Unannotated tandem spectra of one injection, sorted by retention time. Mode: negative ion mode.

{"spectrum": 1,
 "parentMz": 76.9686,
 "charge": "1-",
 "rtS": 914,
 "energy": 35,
 "MZ": [75.9609, 76.9686],
 "intensity": [0.06, 1.00]}

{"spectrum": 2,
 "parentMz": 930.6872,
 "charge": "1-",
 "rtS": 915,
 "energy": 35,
 "MZ": [76.5418, 91.1825, 94.3161, 141.7530, 332.5678, 612.7953, 718.7571, 894.3879],
 "intensity": [0.20, 0.57, 0.20, 0.23, 0.23, 0.56, 1.00, 0.23]}

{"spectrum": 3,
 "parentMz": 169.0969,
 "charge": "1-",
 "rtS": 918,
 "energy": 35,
 "MZ": [71.0126, 91.9729, 111.9586, 125.0956, 169.0970],
 "intensity": [0.07, 0.03, 0.03, 0.08, 1.00]}

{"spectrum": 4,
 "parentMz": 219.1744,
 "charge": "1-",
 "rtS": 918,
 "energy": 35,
 "MZ": [219.1156, 219.1744],
 "intensity": [0.01, 1.00]}

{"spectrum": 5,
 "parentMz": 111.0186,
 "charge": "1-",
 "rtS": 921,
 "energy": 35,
 "MZ": [60.0421, 111.0188],
 "intensity": [0.16, 1.00]}

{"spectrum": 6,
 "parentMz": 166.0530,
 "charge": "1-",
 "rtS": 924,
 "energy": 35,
 "MZ": [79.9559, 80.9638, 166.0531],
 "intensity": [0.36, 0.03, 1.00]}

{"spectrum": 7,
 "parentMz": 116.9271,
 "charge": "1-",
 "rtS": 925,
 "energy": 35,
 "MZ": [59.9948, 60.9916, 73.0282, 99.9244, 116.9271],
 "intensity": [0.02, 0.04, 0.17, 0.20, 1.00]}

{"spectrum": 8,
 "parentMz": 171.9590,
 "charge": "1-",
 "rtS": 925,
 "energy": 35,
 "MZ": [58.2787, 65.9948, 81.1931, 93.5761, 124.1357],
 "intensity": [0.11, 1.00, 0.13, 0.12, 0.12]}

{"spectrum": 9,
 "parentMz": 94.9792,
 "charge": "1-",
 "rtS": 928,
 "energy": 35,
 "MZ": [76.9686, 94.9792],
 "intensity": [1.00, 0.59]}

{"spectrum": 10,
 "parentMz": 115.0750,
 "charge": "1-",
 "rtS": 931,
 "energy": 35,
 "MZ": [56.9943, 59.9839, 70.9453, 71.0123, 71.0487, 115.0750],
 "intensity": [0.13, 0.61, 0.05, 0.21, 0.17, 1.00]}

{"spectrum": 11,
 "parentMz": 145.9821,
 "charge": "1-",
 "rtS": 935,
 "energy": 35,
 "MZ": [52.0705, 56.9859, 56.9944, 65.9946, 72.9522, 96.9769],
 "intensity": [0.31, 0.25, 1.00, 0.30, 0.28, 0.40]}

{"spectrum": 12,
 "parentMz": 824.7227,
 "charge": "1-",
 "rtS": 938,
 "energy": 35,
 "MZ": [59.9840, 68.0899, 123.9121, 188.9377, 206.9489, 233.9312, 247.2468, 294.9020, 400.8652, 506.8301, 612.7943, 630.2811, 718.7595, 732.7445, 749.4114],
 "intensity": [0.05, 0.06, 0.05, 0.43, 0.13, 0.07, 0.07, 0.08, 0.25, 0.36, 1.00, 0.07, 0.23, 0.08, 0.07]}

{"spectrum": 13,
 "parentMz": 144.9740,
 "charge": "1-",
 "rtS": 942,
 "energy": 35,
 "MZ": [56.9944, 60.9917, 80.0105, 83.0489, 99.0414, 100.9843, 101.0593],
 "intensity": [1.00, 0.20, 0.14, 0.04, 0.05, 0.34, 0.08]}

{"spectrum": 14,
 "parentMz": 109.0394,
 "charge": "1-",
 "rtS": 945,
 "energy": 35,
 "MZ": [69.9915, 80.8619, 86.0995, 91.1868, 94.8502],
 "intensity": [0.87, 0.82, 0.85, 1.00, 0.83]}

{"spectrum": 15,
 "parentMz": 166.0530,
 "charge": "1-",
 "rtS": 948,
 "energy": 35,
 "MZ": [79.9559, 80.9637, 166.0530],
 "intensity": [0.34, 0.03, 1.00]}

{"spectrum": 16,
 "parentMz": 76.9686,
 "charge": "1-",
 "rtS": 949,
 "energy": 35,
 "MZ": [75.9608, 76.9686],
 "intensity": [0.07, 1.00]}

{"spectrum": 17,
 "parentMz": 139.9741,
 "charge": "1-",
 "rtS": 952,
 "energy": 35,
 "MZ": [60.9916, 78.9578, 95.9845],
 "intensity": [0.40, 0.19, 1.00]}

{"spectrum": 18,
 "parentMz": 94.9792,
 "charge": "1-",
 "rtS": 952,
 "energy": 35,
 "MZ": [76.9686, 94.9792],
 "intensity": [1.00, 0.54]}

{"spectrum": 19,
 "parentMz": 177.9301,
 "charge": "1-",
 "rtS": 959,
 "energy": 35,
 "MZ": [54.9742, 54.9972, 57.2891, 65.4158, 66.3438, 92.1857, 113.6295],
 "intensity": [0.85, 0.82, 0.80, 0.84, 0.94, 1.00, 0.89]}

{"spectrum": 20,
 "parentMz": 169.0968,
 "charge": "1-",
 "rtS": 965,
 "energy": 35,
 "MZ": [71.0123, 113.9971, 125.0960, 139.1658, 169.0973],
 "intensity": [0.04, 0.04, 0.08, 0.04, 1.00]}

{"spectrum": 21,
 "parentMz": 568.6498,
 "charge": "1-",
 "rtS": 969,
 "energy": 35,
 "MZ": [234.0272, 236.8387, 236.8605, 254.8715, 332.2518, 357.6616, 372.4035, 374.7721, 445.9340, 476.7156, 541.8435],
 "intensity": [0.04, 0.07, 1.00, 0.04, 0.04, 0.04, 0.04, 0.27, 0.04, 0.04, 0.04]}

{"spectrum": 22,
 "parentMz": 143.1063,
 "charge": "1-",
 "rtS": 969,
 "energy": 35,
 "MZ": [99.0438, 140.8676, 143.1064],
 "intensity": [0.05, 0.05, 1.00]}

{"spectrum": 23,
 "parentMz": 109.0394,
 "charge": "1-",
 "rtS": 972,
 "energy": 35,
 "MZ": [50.7203, 54.8806, 59.7142, 85.3628, 90.4280, 91.2400, 95.6911],
 "intensity": [0.85, 0.93, 0.86, 0.96, 1.00, 0.95, 0.99]}

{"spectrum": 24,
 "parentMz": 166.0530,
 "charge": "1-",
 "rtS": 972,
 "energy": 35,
 "MZ": [79.9559, 80.9639, 166.0530],
 "intensity": [0.34, 0.03, 1.00]}

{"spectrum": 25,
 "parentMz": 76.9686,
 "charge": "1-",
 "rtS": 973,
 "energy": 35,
 "MZ": [58.9704, 59.9659, 76.9686],
 "intensity": [0.01, 0.01, 1.00]}

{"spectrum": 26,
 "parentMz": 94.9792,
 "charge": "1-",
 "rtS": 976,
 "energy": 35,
 "MZ": [76.9686, 94.9792],
 "intensity": [1.00, 0.55]}

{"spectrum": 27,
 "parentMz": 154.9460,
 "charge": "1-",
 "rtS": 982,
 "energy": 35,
 "MZ": [76.9684, 101.9282, 130.9919, 136.9342, 136.9481, 137.0594, 154.9459],
 "intensity": [0.01, 0.01, 0.01, 0.01, 0.01, 0.01, 1.00]}

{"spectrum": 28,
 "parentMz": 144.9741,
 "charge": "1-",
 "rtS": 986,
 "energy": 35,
 "MZ": [56.0576, 56.9944, 60.9917, 80.0101, 83.0488, 99.0411, 100.9843, 101.0594, 117.1078, 118.0398, 132.9908],
 "intensity": [0.03, 1.00, 0.15, 0.11, 0.09, 0.04, 0.25, 0.14, 0.04, 0.06, 0.04]}

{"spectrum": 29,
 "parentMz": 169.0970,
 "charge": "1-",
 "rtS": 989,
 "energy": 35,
 "MZ": [71.0124, 124.9256, 125.0958, 169.0970],
 "intensity": [0.05, 0.02, 0.07, 1.00]}

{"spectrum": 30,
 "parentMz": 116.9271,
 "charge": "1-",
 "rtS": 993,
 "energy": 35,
 "MZ": [59.0070, 60.9917, 70.9373, 72.9683, 73.0281, 95.9842, 99.9243, 115.0740, 116.9271],
 "intensity": [0.01, 0.16, 0.01, 0.05, 0.11, 0.02, 0.19, 0.01, 1.00]}

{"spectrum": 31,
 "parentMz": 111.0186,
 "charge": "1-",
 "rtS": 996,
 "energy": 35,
 "MZ": [110.9737, 111.0077, 111.0188, 111.0437],
 "intensity": [0.21, 0.22, 1.00, 0.23]}

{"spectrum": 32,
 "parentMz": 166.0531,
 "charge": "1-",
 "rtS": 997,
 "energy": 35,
 "MZ": [79.9559, 80.9637, 166.0531],
 "intensity": [0.35, 0.03, 1.00]}

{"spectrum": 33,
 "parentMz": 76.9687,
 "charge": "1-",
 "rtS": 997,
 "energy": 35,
 "MZ": [58.9705, 59.9659, 76.9686],
 "intensity": [0.01, 0.01, 1.00]}

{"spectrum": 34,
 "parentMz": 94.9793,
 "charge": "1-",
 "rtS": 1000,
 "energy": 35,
 "MZ": [76.9686, 94.9792],
 "intensity": [1.00, 0.61]}

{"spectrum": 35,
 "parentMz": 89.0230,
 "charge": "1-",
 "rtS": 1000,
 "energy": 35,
 "MZ": [71.0125, 72.9587, 73.0100, 77.0896, 89.0230],
 "intensity": [0.05, 0.04, 0.07, 0.04, 1.00]}

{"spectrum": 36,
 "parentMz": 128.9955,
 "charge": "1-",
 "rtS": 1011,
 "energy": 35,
 "MZ": [57.0333, 58.9925, 68.9943, 85.0282, 117.0750, 128.9956],
 "intensity": [0.03, 0.66, 0.59, 0.07, 0.03, 1.00]}

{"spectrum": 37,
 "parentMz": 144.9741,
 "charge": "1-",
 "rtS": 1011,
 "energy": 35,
 "MZ": [53.0810, 53.9081, 56.9945, 60.9917, 71.0487, 80.0104, 83.0487, 99.0416, 100.9841, 101.0594],
 "intensity": [0.05, 0.05, 1.00, 0.12, 0.07, 0.14, 0.08, 0.08, 0.25, 0.17]}

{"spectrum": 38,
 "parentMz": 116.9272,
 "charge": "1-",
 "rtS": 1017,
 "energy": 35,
 "MZ": [59.9949, 60.9917, 72.9681, 73.0281, 95.9844, 99.9244, 116.9271],
 "intensity": [0.01, 0.06, 0.01, 0.09, 0.02, 0.18, 1.00]}

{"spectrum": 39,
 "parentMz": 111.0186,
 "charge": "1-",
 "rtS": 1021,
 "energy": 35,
 "MZ": [85.1605, 93.6353, 96.4379, 111.0187],
 "intensity": [0.23, 0.28, 0.25, 1.00]}

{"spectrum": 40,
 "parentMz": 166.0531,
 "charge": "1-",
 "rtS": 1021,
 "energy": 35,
 "MZ": [79.9559, 80.9637, 166.0530],
 "intensity": [0.35, 0.03, 1.00]}

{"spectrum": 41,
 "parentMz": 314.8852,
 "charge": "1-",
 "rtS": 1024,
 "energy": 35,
 "MZ": [165.9972, 179.2270, 218.8902, 223.2279, 274.8934, 296.8744, 314.8854],
 "intensity": [0.04, 0.05, 0.05, 0.05, 0.11, 1.00, 0.92]}

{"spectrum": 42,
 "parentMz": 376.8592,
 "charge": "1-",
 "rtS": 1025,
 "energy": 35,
 "MZ": [110.1035, 136.1518, 166.0534, 229.2660, 336.8677, 371.1389, 376.8582],
 "intensity": [0.18, 0.17, 0.24, 0.17, 0.48, 0.18, 1.00]}

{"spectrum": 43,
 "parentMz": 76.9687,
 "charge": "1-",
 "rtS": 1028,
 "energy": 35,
 "MZ": [58.9704, 59.9658, 76.9686],
 "intensity": [0.01, 0.01, 1.00]}

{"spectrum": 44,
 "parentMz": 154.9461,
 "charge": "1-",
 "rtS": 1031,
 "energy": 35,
 "MZ": [76.9686, 127.9669, 154.9459],
 "intensity": [0.01, 0.01, 1.00]}

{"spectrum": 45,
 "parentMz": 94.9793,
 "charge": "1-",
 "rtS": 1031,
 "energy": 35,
 "MZ": [76.9686, 94.9792],
 "intensity": [1.00, 0.61]}

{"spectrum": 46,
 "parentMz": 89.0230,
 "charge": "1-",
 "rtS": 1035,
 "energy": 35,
 "MZ": [61.2271, 64.7177, 89.0230],
 "intensity": [0.03, 0.04, 1.00]}

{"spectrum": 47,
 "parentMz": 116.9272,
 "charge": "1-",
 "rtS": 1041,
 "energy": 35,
 "MZ": [60.9917, 72.9683, 73.0281, 76.9688, 92.9738, 99.0074, 99.9244, 116.9271],
 "intensity": [0.06, 0.03, 0.14, 0.01, 0.01, 0.02, 0.18, 1.00]}

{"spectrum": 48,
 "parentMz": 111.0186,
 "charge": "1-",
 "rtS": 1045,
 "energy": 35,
 "MZ": [65.0665, 101.8509, 111.0188],
 "intensity": [0.15, 0.17, 1.00]}

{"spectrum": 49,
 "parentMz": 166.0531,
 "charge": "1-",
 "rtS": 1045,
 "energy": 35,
 "MZ": [79.9559, 80.9637, 166.0530],
 "intensity": [0.36, 0.03, 1.00]}

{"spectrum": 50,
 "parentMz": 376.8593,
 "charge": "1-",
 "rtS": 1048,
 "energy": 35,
 "MZ": [65.9950, 95.0358, 106.1409, 124.9479, 155.0792, 165.0677, 272.0631, 274.2466, 336.8663, 358.8466, 376.8602],
 "intensity": [0.09, 0.10, 0.09, 0.11, 0.13, 0.10, 0.10, 0.12, 0.32, 0.13, 1.00]}

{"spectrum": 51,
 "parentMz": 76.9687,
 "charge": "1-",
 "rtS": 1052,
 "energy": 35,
 "MZ": [58.9705, 59.9659, 76.9686],
 "intensity": [0.01, 0.01, 1.00]}

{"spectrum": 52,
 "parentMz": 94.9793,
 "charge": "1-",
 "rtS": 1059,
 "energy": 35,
 "MZ": [76.9686, 94.9792],
 "intensity": [1.00, 0.57]}

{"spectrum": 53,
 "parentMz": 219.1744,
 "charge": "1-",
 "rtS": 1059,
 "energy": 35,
 "MZ": [168.9075, 172.8015, 219.1745],
 "intensity": [0.01, 0.01, 1.00]}

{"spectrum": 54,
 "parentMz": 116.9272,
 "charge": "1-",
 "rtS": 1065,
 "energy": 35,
 "MZ": [60.9917, 72.9683, 73.0281, 99.0071, 99.9245, 116.9271],
 "intensity": [0.04, 0.01, 0.11, 0.01, 0.21, 1.00]}

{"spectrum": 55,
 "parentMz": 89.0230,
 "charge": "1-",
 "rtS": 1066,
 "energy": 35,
 "MZ": [50.8689, 73.0105, 74.8605, 89.0230],
 "intensity": [0.03, 0.05, 0.03, 1.00]}

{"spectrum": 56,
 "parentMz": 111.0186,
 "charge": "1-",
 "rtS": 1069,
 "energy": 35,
 "MZ": [70.0479, 111.0186],
 "intensity": [0.18, 1.00]}

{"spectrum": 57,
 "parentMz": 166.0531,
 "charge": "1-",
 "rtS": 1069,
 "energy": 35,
 "MZ": [79.9559, 80.9638, 166.0530],
 "intensity": [0.35, 0.03, 1.00]}

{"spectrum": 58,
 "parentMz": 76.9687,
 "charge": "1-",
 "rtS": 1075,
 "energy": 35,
 "MZ": [58.9705, 59.9658, 76.9686],
 "intensity": [0.01, 0.01, 1.00]}

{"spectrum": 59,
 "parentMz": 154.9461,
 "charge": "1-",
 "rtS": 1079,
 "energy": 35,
 "MZ": [76.9688, 136.9468, 154.9459],
 "intensity": [0.01, 0.01, 1.00]}

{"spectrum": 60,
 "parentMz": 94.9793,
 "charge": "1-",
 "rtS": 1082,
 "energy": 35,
 "MZ": [76.9686, 94.9793],
 "intensity": [1.00, 0.58]}

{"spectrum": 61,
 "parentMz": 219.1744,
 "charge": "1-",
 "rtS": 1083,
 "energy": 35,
 "MZ": [205.6600, 216.2287, 219.1745],
 "intensity": [0.01, 0.01, 1.00]}

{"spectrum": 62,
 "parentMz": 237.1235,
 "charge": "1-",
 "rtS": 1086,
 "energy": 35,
 "MZ": [54.0598, 193.1333, 237.1238],
 "intensity": [0.02, 0.17, 1.00]}

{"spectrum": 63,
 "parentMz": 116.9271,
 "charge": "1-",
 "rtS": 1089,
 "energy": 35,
 "MZ": [60.9917, 73.0281, 76.9685, 99.0074, 99.9244, 108.0508, 116.9271],
 "intensity": [0.05, 0.10, 0.01, 0.01, 0.21, 0.01, 1.00]}

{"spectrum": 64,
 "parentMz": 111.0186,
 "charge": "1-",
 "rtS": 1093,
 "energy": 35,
 "MZ": [60.9662, 83.0126, 83.0489, 87.0120, 111.0185],
 "intensity": [0.24, 0.27, 0.35, 0.24, 1.00]}

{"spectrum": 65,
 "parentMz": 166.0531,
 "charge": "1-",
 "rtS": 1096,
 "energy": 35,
 "MZ": [79.9559, 80.9637, 166.0530],
 "intensity": [0.32, 0.03, 1.00]}

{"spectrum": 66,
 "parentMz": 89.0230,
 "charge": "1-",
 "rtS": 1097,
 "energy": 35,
 "MZ": [55.9805, 57.5608, 89.0230],
 "intensity": [0.03, 0.03, 1.00]}

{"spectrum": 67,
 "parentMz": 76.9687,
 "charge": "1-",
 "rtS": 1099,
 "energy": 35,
 "MZ": [58.9705, 76.9686],
 "intensity": [0.01, 1.00]}

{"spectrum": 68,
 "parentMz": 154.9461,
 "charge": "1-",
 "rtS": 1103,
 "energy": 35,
 "MZ": [76.9686, 94.9790, 136.9477, 154.9459],
 "intensity": [0.01, 0.01, 0.01, 1.00]}

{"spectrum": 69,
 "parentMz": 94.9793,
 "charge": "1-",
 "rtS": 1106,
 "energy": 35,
 "MZ": [76.9686, 94.9793],
 "intensity": [1.00, 0.55]}

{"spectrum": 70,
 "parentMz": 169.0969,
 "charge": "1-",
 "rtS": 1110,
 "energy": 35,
 "MZ": [71.0124, 125.0958, 125.1053, 145.1642, 169.0971],
 "intensity": [0.06, 0.10, 0.03, 0.04, 1.00]}

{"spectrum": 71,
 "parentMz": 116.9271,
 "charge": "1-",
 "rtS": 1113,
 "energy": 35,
 "MZ": [60.9917, 73.0281, 99.0077, 99.9244, 116.9271],
 "intensity": [0.02, 0.06, 0.01, 0.20, 1.00]}

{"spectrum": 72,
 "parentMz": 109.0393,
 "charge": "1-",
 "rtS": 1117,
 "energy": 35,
 "MZ": [57.9711, 63.7357, 68.0126, 73.0647, 77.8414, 80.8074, 95.4029],
 "intensity": [0.76, 0.81, 1.00, 0.70, 0.77, 0.71, 0.75]}

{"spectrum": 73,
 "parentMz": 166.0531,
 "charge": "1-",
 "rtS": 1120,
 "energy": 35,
 "MZ": [79.9559, 80.9637, 166.0530],
 "intensity": [0.34, 0.03, 1.00]}

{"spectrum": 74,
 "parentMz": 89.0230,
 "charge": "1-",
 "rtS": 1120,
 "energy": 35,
 "MZ": [56.5217, 57.1610, 57.7817, 68.1143, 70.3047, 89.0229],
 "intensity": [0.03, 0.03, 0.04, 0.04, 0.04, 1.00]}

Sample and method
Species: Mus musculus
MS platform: Thermo Q Exactive Orbitrap
Method: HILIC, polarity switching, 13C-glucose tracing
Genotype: wild type
Material: placenta
This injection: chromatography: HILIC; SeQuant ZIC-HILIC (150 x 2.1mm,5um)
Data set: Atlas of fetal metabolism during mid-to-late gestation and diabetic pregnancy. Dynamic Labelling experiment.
